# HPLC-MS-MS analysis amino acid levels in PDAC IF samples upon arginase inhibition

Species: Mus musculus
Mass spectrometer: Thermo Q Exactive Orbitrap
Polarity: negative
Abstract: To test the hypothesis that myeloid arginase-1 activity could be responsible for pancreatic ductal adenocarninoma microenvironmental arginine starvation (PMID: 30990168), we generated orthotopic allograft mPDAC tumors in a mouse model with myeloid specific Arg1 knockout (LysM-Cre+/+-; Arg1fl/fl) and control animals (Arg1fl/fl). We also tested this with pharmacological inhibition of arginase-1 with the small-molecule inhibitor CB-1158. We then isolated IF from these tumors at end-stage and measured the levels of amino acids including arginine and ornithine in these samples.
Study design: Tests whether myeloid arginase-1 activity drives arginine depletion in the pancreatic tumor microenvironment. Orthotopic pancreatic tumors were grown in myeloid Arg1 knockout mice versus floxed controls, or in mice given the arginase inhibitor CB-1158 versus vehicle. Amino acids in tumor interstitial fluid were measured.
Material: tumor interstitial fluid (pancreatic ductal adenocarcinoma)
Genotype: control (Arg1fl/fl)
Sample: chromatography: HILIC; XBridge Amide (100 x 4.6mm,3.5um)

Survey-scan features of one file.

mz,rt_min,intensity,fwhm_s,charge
365.1204,7.86,1.5e5,8,-
262.0694,7.86,1.3e5,7,-
223.0199,7.86,1.1e5,24,-
157.0254,7.86,9.6e4,13,-
127.0512,7.86,9.5e4,11,-
175.0013,7.86,9.3e4,31,-
264.0267,7.86,8.9e4,8,-
127.9960,7.86,8.2e4,11,-
141.0227,7.86,7.7e4,17,-
156.9976,7.86,6.8e4,8,-
253.9992,7.86,6.7e4,7,-
203.0674,7.86,6.2e4,10,-
158.9950,7.86,5.7e4,16,-
126.0560,7.86,5.6e4,11,-
276.0545,7.86,5.4e4,10,-
248.0526,7.86,5.3e4,6,-
208.0726,7.86,4.4e4,7,-
140.9714,7.86,3.9e4,14,-
348.0830,7.86,3.5e4,6,-
308.0987,7.88,2.6e5,7,-
214.0487,7.88,2.3e5,8,-
204.0884,7.88,1.9e5,8,-
208.1190,7.88,1.6e5,10,-
236.0775,7.88,1.3e5,10,-
172.9579,7.88,1.2e5,27,-
286.0813,7.88,8.3e4,11,-
326.1096,7.88,8.0e4,8,-
79.9559,7.88,7.6e4,16,-
192.0982,7.88,7.5e4,10,-
185.0820,7.88,5.2e4,25,-
218.0733,7.88,5.1e4,8,-
127.9990,7.88,4.8e4,8,-
163.0401,7.88,4.5e4,10,-
127.0767,7.88,4.5e4,20,-
198.0901,7.88,3.5e4,7,-
222.1346,7.91,6.2e5,23,1
198.0747,7.91,2.7e5,8,-
197.9398,7.91,1.6e5,7,-
116.1050,7.91,1.5e5,7,-
181.9659,7.91,1.4e5,9,-
220.0624,7.91,1.3e5,8,-
212.0595,7.91,1.0e5,7,-
254.1064,7.91,9.9e4,7,-
233.0301,7.91,9.5e4,24,-
138.9876,7.91,7.5e4,14,-
345.0975,7.91,7.3e4,6,-
337.0903,7.91,5.2e4,7,-
172.0703,7.91,5.1e4,8,-
299.0733,7.91,4.1e4,6,-
360.1304,7.91,3.8e4,6,-
361.0924,7.93,3.8e5,7,-
352.1219,7.93,1.7e5,13,-
88.6342,7.93,1.4e5,6,-
196.0727,7.93,1.4e5,9,-
192.0337,7.93,6.7e4,13,-
260.1201,7.93,4.2e4,6,-
112.9225,7.93,3.8e4,21,-
166.9839,7.93,3.6e4,17,-
124.0011,7.96,5.4e5,13,-
124.0225,7.96,2.6e5,4,-
297.9725,7.96,2.1e5,10,-
117.0689,7.96,1.8e5,9,-
110.0246,7.96,1.1e5,53,-
298.0239,7.96,9.7e4,10,-
123.3664,7.96,9.6e4,14,-
120.0788,7.96,7.2e4,15,-
251.9950,7.96,6.7e4,14,-
171.1028,7.96,6.6e4,27,-
304.0343,7.96,5.7e4,11,-
136.9912,7.96,5.5e4,27,-
221.9843,7.98,5.1e5,19,-
131.0461,7.98,4.9e5,10,-
173.0569,7.98,2.5e5,9,-
281.9966,7.98,2.2e5,11,-
253.0928,7.98,2.2e5,16,-
316.0344,7.98,1.4e5,11,-
288.9749,7.98,1.1e5,16,-
229.0483,7.98,9.7e4,9,-
134.0281,7.98,9.3e4,10,-
132.0302,7.98,8.7e4,13,-
166.0292,7.98,8.0e4,7,-
191.9947,7.98,7.9e4,13,-
158.0457,7.98,7.6e4,6,-
139.0512,7.98,6.4e4,17,-
269.2121,7.98,5.2e4,50,-
126.9980,7.98,4.0e4,10,-
287.0521,8.00,5.2e5,9,1
163.0249,8.00,1.3e5,29,-
156.0666,8.00,1.1e5,86,-
106.9808,8.00,1.1e5,13,-
134.8947,8.00,1.0e5,13,-
374.0366,8.00,1.0e5,7,-
346.9902,8.00,7.8e4,13,-
112.0234,8.00,7.8e4,43,-
254.0340,8.00,5.0e4,16,-
396.0190,8.00,4.4e4,7,-
181.0364,8.00,4.3e4,6,-
279.2328,8.03,1.9e5,140,-
193.0717,8.03,9.6e4,17,-
171.0664,8.03,8.6e4,30,-
144.0454,8.03,4.9e4,31,-
123.7191,8.05,5.5e5,6,-
88.8493,8.05,4.2e5,7,-
124.2954,8.05,3.5e5,6,-
173.0819,8.05,3.1e5,10,-
89.0533,8.05,1.5e5,10,-
181.0289,8.05,1.2e5,9,-
259.1299,8.05,7.4e4,10,-
207.9689,8.05,6.9e4,14,-
123.9600,8.05,6.6e4,11,-
128.0530,8.05,5.1e4,24,-
158.9389,8.05,5.0e4,11,-
128.0054,8.05,4.7e4,29,-
313.0346,8.05,4.4e4,13,-
172.0254,8.05,3.9e4,7,-
236.0209,8.05,3.8e4,16,-
157.0619,8.05,3.8e4,33,-
223.9819,8.05,3.7e4,11,-
124.0458,8.07,3.5e5,7,-
334.0817,8.07,1.1e5,14,-
118.0542,8.07,1.0e5,60,-
287.0981,8.07,7.4e4,6,-
323.0791,8.07,6.6e4,13,-
174.0408,8.07,6.4e4,8,-
127.0146,8.07,6.0e4,18,-
287.1282,8.07,4.5e4,13,-
125.0139,8.07,4.2e4,9,-
89.0147,8.10,2.9e5,7,-
159.0298,8.10,2.7e5,11,-
325.0948,8.10,1.8e5,7,-
119.9763,8.10,1.6e5,11,-
189.0767,8.10,5.3e4,23,-
89.0338,8.12,2.8e5,21,-
125.9003,8.12,8.3e4,11,-
119.0729,8.12,7.3e4,8,-
327.0568,8.12,6.9e4,9,-
144.0303,8.12,6.1e4,13,-
203.0926,8.12,5.5e4,10,-
324.0989,8.12,5.4e4,6,-
199.9370,8.12,3.5e4,16,-
317.1091,8.15,2.2e5,7,-
271.1033,8.15,2.0e5,13,-
292.0357,8.15,1.8e5,6,-
92.0344,8.15,1.7e5,11,-
241.0928,8.15,1.4e5,10,-
175.0612,8.15,1.2e5,23,-
244.0673,8.15,1.0e5,10,-
371.1370,8.15,8.1e4,7,-
115.0532,8.15,7.6e4,11,-
364.0920,8.15,6.7e4,9,-
218.0465,8.15,6.0e4,10,-
146.0540,8.15,4.6e4,14,-
157.0140,8.15,4.2e4,10,-
315.0933,8.17,4.4e5,11,1
119.0665,8.17,3.1e5,13,-
128.0716,8.17,2.0e5,14,-
159.0662,8.17,1.9e5,16,-
196.0589,8.17,1.2e5,10,-
212.0330,8.17,9.4e4,10,-
202.0727,8.17,7.4e4,11,-
87.0453,8.17,7.3e4,14,-
173.0456,8.17,6.4e4,16,-
227.0775,8.17,4.2e4,7,-
74.0329,8.17,3.9e4,6,-
183.9628,8.17,3.4e4,9,-
94.9906,8.17,3.3e4,11,-
89.0354,8.19,1.8e5,11,-
89.0434,8.19,8.6e4,27,-
311.0985,8.19,6.4e4,7,-
294.1193,8.22,2.6e5,9,-
369.1213,8.22,2.4e5,10,1
300.1332,8.22,1.4e5,10,-
368.1247,8.22,7.1e4,9,-
156.9975,8.22,6.6e4,9,-
296.1351,8.22,6.5e4,10,-
166.0437,8.22,6.5e4,18,-
261.0545,8.22,5.9e4,10,-
285.0827,8.22,5.5e4,19,-
126.0560,8.22,5.2e4,16,-
116.0253,8.22,4.9e4,14,-
338.0577,8.22,4.1e4,14,-
187.0611,8.22,3.8e4,17,-
120.0164,8.22,3.1e4,11,-
255.0718,8.22,2.6e4,10,-
309.0829,8.24,2.3e5,10,1
215.0242,8.24,2.1e5,11,-
88.8502,8.24,1.5e5,14,-
99.0450,8.24,1.3e5,10,-
98.0069,8.24,1.2e5,10,-
112.0404,8.24,1.0e5,107,-
204.0336,8.24,9.5e4,11,-
222.1108,8.24,7.5e4,7,-
107.0348,8.24,6.3e4,14,-
321.0463,8.24,5.9e4,10,-
228.0811,8.26,6.5e5,11,1
335.0495,8.26,2.3e5,7,-
347.0847,8.26,2.2e5,9,-
359.1199,8.26,1.6e5,10,-
139.0261,8.26,1.2e5,10,-
408.1450,8.26,1.2e5,10,-
205.0526,8.26,9.5e4,14,-
116.9286,8.26,9.4e4,24,-
277.0510,8.26,9.4e4,14,-
133.0142,8.26,7.9e4,26,-
264.0576,8.26,7.5e4,9,-
341.1092,8.26,7.0e4,9,-
264.9976,8.26,5.5e4,6,-
277.0332,8.26,5.2e4,10,-
217.0118,8.26,4.1e4,14,-
146.9827,8.26,3.2e4,30,-
141.0620,8.26,3.1e4,27,-
313.0097,8.26,2.7e4,9,-
116.9725,8.29,3.8e5,31,-
366.1092,8.29,3.6e5,10,-
209.0303,8.29,3.3e5,14,-
337.0543,8.29,3.0e5,11,-
132.9464,8.29,2.6e5,23,-
275.0537,8.29,2.6e5,13,-
125.0243,8.29,2.5e5,14,-
168.0185,8.29,2.1e5,9,-
371.0833,8.29,1.7e5,11,-
83.0142,8.29,1.5e5,13,-
95.0137,8.29,1.3e5,11,-
321.0805,8.29,1.3e5,13,-
169.0079,8.29,1.3e5,11,-
218.0669,8.29,1.3e5,9,-
134.9436,8.29,9.7e4,21,-
283.0295,8.29,8.7e4,9,-
217.0189,8.29,6.0e4,11,-
254.9679,8.29,5.4e4,10,-
183.0160,8.29,5.4e4,9,-
138.0934,8.29,4.8e4,75,-
326.0579,8.29,4.5e4,11,-
435.0320,8.29,4.3e4,11,-
105.0596,8.29,4.0e4,11,-
266.0549,8.29,3.6e4,7,-
140.0352,8.29,3.5e4,20,-
130.9987,8.29,3.4e4,9,-
187.0246,8.29,3.4e4,11,-
181.0351,8.29,2.6e4,17,-
295.0670,8.31,4.9e5,9,-
102.0559,8.31,4.3e5,13,-
315.0415,8.31,1.5e5,16,-
187.1089,8.31,1.1e5,10,-
120.0124,8.31,8.5e4,20,-
179.3078,8.31,6.1e4,9,-
97.0292,8.31,5.3e4,9,-
200.0564,8.31,4.3e4,6,-
83.0505,8.31,2.6e4,10,-
188.0565,8.34,6.0e5,9,-
221.0666,8.34,1.3e5,23,-
207.0509,8.34,1.3e5,21,-
238.0933,8.34,1.2e5,10,-
222.0617,8.34,9.3e4,9,-
178.0757,8.34,7.2e4,9,-
215.3636,8.34,6.8e4,14,-
179.1196,8.34,6.2e4,12,-
197.0068,8.34,5.8e4,7,-
178.8037,8.34,5.3e4,7,-
245.1140,8.34,4.8e4,7,-
212.9807,8.34,4.5e4,6,-
214.7006,8.34,4.5e4,7,-
159.0774,8.34,4.1e4,26,-
180.0416,8.34,3.9e4,26,-
212.0851,8.34,3.2e4,6,-
417.0253,8.34,3.1e4,30,-
89.0031,8.36,1.6e5,9,-
375.1148,8.36,1.4e5,10,-
195.0412,8.36,9.1e4,11,-
141.0126,8.36,6.5e4,12,-
110.8990,8.36,3.6e4,13,-
109.0408,8.36,3.3e4,9,-
203.0825,8.36,2.8e4,19,-
326.1109,8.36,2.4e4,10,-
149.9945,8.38,6.7e4,53,-
159.1027,8.38,4.4e4,70,-
383.1003,8.38,2.8e4,6,-
297.0827,8.41,5.6e5,13,1
117.0138,8.41,2.3e5,16,-
308.0987,8.41,1.9e5,11,-
117.0262,8.41,1.5e5,13,-
117.0052,8.41,1.3e5,11,-
117.0331,8.41,9.8e4,9,-
89.2002,8.41,8.9e4,7,-
89.4173,8.41,5.9e4,27,-
108.9018,8.41,5.2e4,22,-
117.6111,8.41,4.8e4,9,-
117.0461,8.41,3.7e4,10,-
94.0297,8.41,3.5e4,17,-
89.0014,8.43,3.1e5,19,-
89.0357,8.43,1.6e5,7,-
92.0345,8.43,1.4e5,27,-
199.0223,8.43,1.1e5,10,-
116.0254,8.43,5.0e4,59,-
100.0038,8.43,4.9e4,33,-
112.9224,8.43,4.7e4,19,-
231.0622,8.43,4.1e4,9,-
149.0607,8.43,4.0e4,27,-
140.9716,8.43,3.6e4,34,-
139.0012,8.43,3.6e4,10,-
174.9780,8.43,3.6e4,9,-
337.0776,8.43,2.3e4,9,-
89.0022,8.46,3.3e5,9,-
158.9118,8.46,1.6e5,52,-
195.0584,8.46,1.1e5,20,-
141.0112,8.46,7.7e4,29,-
136.9911,8.46,7.6e4,27,-
141.0226,8.46,7.3e4,34,-
125.0010,8.46,5.8e4,27,-
116.7562,8.46,4.3e4,6,-
85.9999,8.46,4.1e4,14,-
236.9781,8.46,4.0e4,9,-
127.8974,8.46,3.9e4,24,-
109.0043,8.46,3.3e4,11,-
136.8631,8.46,2.6e4,13,-
89.0478,8.48,3.1e5,6,-
309.0463,8.48,1.9e5,9,-
156.0014,8.48,9.4e4,60,-
134.8651,8.48,5.5e4,19,-
156.0050,8.48,5.4e4,67,-
110.0083,8.48,5.2e4,13,-
257.0429,8.48,5.0e4,17,-
121.0321,8.48,4.6e4,27,-
190.0157,8.48,4.2e4,9,-
157.1233,8.48,2.7e4,26,-
89.0272,8.50,5.4e5,34,-
160.9114,8.50,1.7e5,53,-
117.0556,8.50,1.2e5,46,-
132.8679,8.50,1.1e5,19,-
268.1037,8.50,4.6e4,9,-
104.0068,8.50,4.3e4,13,-
304.2363,8.50,4.0e4,6,-
130.0925,8.50,3.8e4,11,-
143.0542,8.50,3.4e4,34,-
141.1925,8.50,2.5e4,6,-
195.3368,8.50,2.4e4,11,-
236.0046,8.50,2.4e4,7,-
210.9312,8.50,2.4e4,13,-
173.0930,8.53,4.5e5,11,-
288.0757,8.53,1.7e5,14,-
63.9623,8.53,1.3e5,10,-
210.9827,8.53,1.1e5,13,-
125.9000,8.53,1.1e5,19,-
114.0195,8.53,8.9e4,10,-
310.1147,8.53,4.6e4,9,-
64.9702,8.53,3.0e4,9,-
146.0823,8.55,4.9e5,11,1
170.0435,8.55,4.2e5,11,-
142.9986,8.55,4.0e5,11,-
208.9857,8.55,3.2e5,11,-
89.0028,8.55,2.0e5,6,-
188.0205,8.55,1.4e5,10,-
135.9710,8.55,1.0e5,68,-
130.9572,8.55,8.5e4,10,-
190.0246,8.55,8.1e4,13,-
226.0122,8.55,7.1e4,11,-
125.0010,8.55,6.2e4,13,-
206.1034,8.55,6.0e4,13,-
180.0879,8.55,5.5e4,34,-
310.1254,8.55,5.0e4,10,-
223.9968,8.55,4.9e4,26,-
138.9876,8.55,4.6e4,13,-
249.1455,8.55,3.6e4,9,-
203.0561,8.55,3.5e4,16,-
142.0410,8.55,3.5e4,14,-
91.0506,8.55,3.3e4,20,-
130.9985,8.55,3.3e4,7,-
166.0276,8.55,2.7e4,7,-
212.0652,8.57,3.7e5,11,-
186.0174,8.57,3.4e5,11,-
228.0391,8.57,3.0e5,10,-
98.9666,8.57,1.1e5,14,-
174.0505,8.57,1.1e5,9,-
283.1133,8.57,1.1e5,9,-
203.9946,8.57,1.1e5,7,-
172.9579,8.57,1.0e5,23,-
196.0745,8.57,9.4e4,11,-
291.1674,8.57,9.0e4,7,-
365.1357,8.57,7.8e4,11,-
167.8776,8.57,7.0e4,43,-
184.0283,8.57,6.9e4,10,-
169.8774,8.57,6.3e4,43,-
127.9980,8.57,5.4e4,39,-
112.9880,8.57,5.2e4,11,-
95.0250,8.57,4.2e4,23,-
205.0716,8.57,4.2e4,11,-
175.0013,8.57,3.8e4,10,-
185.0932,8.57,3.4e4,11,-
157.0057,8.57,3.3e4,11,-
298.1143,8.60,5.4e5,7,1
303.1247,8.60,3.1e5,7,-
177.0405,8.60,1.8e5,19,-
166.0389,8.60,1.6e5,10,-
123.0563,8.60,1.5e5,6,-
261.1314,8.60,1.4e5,9,-
91.0442,8.60,1.3e5,11,-
310.0780,8.60,1.3e5,7,-
299.0876,8.60,1.2e5,7,-
114.9362,8.60,9.3e4,34,-
256.0857,8.60,8.6e4,7,-
